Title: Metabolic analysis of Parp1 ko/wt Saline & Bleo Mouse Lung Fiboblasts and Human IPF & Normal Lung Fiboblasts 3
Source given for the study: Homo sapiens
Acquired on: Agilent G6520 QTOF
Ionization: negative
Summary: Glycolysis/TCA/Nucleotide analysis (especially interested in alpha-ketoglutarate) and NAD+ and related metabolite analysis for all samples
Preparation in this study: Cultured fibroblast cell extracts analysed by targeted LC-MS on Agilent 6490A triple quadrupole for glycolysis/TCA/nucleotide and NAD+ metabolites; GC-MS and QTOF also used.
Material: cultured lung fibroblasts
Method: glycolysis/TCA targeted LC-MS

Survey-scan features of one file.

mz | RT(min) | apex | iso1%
305.248 | 9.97 | 7.2e2 | -
265.147 | 9.97 | 6.6e2 | -
707.993 | 9.97 | 6.0e2 | -
1010.026 | 9.97 | 5.8e2 | -
180.062 | 9.99 | 1.5e3 | -
174.992 | 9.99 | 8.0e2 | -
940.998 | 9.99 | 6.9e2 | -
332.057 | 9.99 | 6.7e2 | -
984.996 | 9.99 | 6.3e2 | -
330.097 | 10.00 | 6.5e2 | -
176.040 | 10.02 | 1.1e3 | -
243.038 | 10.02 | 9.5e2 | -
341.000 | 10.02 | 6.4e2 | -
171.101 | 10.02 | 6.1e2 | -
208.073 | 10.04 | 7.3e2 | -
228.066 | 10.05 | 8.5e2 | -
167.043 | 10.09 | 1.5e3 | -
172.957 | 10.09 | 9.3e2 | -
836.548 | 10.09 | 6.1e2 | -
357.131 | 10.10 | 8.1e2 | -
199.168 | 10.10 | 6.4e2 | -
220.995 | 10.12 | 1.7e3 | -
389.038 | 10.12 | 5.9e2 | -
387.040 | 10.15 | 1.2e3 | -
127.153 | 10.17 | 7.1e2 | -
121.030 | 10.19 | 1.1e3 | -
299.001 | 10.20 | 9.3e2 | -
279.230 | 10.20 | 7.9e2 | -
171.100 | 10.20 | 7.0e2 | -
305.021 | 10.22 | 1.1e3 | -
371.070 | 10.22 | 8.2e2 | -
129.050 | 10.24 | 1.6e3 | -
115.038 | 10.24 | 7.0e2 | -
171.137 | 10.25 | 1.4e3 | -
176.988 | 10.25 | 6.7e2 | -
603.953 | 10.25 | 6.1e2 | -
371.077 | 10.27 | 7.3e2 | -
276.953 | 10.29 | 6.8e2 | -
357.130 | 10.29 | 6.6e2 | -
176.043 | 10.30 | 1.0e3 | -
234.080 | 10.32 | 7.6e2 | -
204.022 | 10.32 | 7.5e2 | -
187.099 | 10.32 | 6.1e2 | -
134.894 | 10.34 | 1.4e3 | -
332.062 | 10.34 | 7.6e2 | -
417.071 | 10.34 | 6.9e2 | -
262.061 | 10.34 | 6.1e2 | -
365.133 | 10.35 | 1.6e3 | 31
203.099 | 10.37 | 8.3e2 | -
180.065 | 10.37 | 5.9e2 | -
1007.999 | 10.40 | 7.1e2 | -
260.978 | 10.42 | 8.0e2 | -
345.090 | 10.42 | 6.9e2 | -
276.950 | 10.42 | 6.9e2 | -
142.020 | 10.44 | 7.4e2 | -
264.107 | 10.44 | 6.5e2 | -
281.249 | 10.45 | 1.1e3 | -
223.031 | 10.45 | 9.6e2 | -
299.005 | 10.49 | 9.7e2 | -
325.020 | 10.49 | 9.0e2 | -
258.918 | 10.49 | 6.8e2 | -
121.032 | 10.50 | 9.1e2 | -
129.089 | 10.50 | 7.0e2 | -
768.526 | 10.50 | 6.4e2 | -
208.070 | 10.50 | 6.1e2 | -
94.925 | 10.54 | 6.2e2 | -
113.030 | 10.55 | 7.7e2 | -
734.535 | 10.55 | 5.8e2 | -
339.033 | 10.57 | 9.8e2 | -
253.215 | 10.57 | 9.2e2 | -
269.247 | 10.60 | 6.0e2 | -
274.049 | 10.62 | 1.6e3 | -
116.971 | 10.62 | 1.6e3 | -
74.025 | 10.62 | 1.1e3 | -
345.088 | 10.62 | 1.0e3 | -
174.990 | 10.62 | 7.3e2 | -
1080.008 | 10.62 | 6.4e2 | -
271.160 | 10.62 | 6.1e2 | -
984.000 | 10.64 | 1.7e3 | -
325.016 | 10.64 | 1.0e3 | -
387.020 | 10.64 | 7.8e2 | -
357.930 | 10.64 | 6.6e2 | -
218.041 | 10.64 | 6.5e2 | -
242.176 | 10.64 | 6.5e2 | -
347.086 | 10.64 | 6.2e2 | -
999.022 | 10.64 | 5.8e2 | -
856.978 | 10.65 | 1.3e3 | -
319.040 | 10.65 | 8.8e2 | -
129.052 | 10.65 | 8.6e2 | -
388.127 | 10.65 | 6.8e2 | -
364.126 | 10.65 | 6.2e2 | -
263.054 | 10.67 | 1.4e3 | -
283.068 | 10.67 | 1.1e3 | -
435.080 | 10.67 | 7.0e2 | -
327.017 | 10.67 | 6.9e2 | -
470.255 | 10.67 | 6.3e2 | -
330.919 | 10.67 | 6.0e2 | -
232.924 | 10.67 | 5.8e2 | -
316.061 | 10.69 | 7.8e2 | -
317.095 | 10.69 | 6.0e2 | -
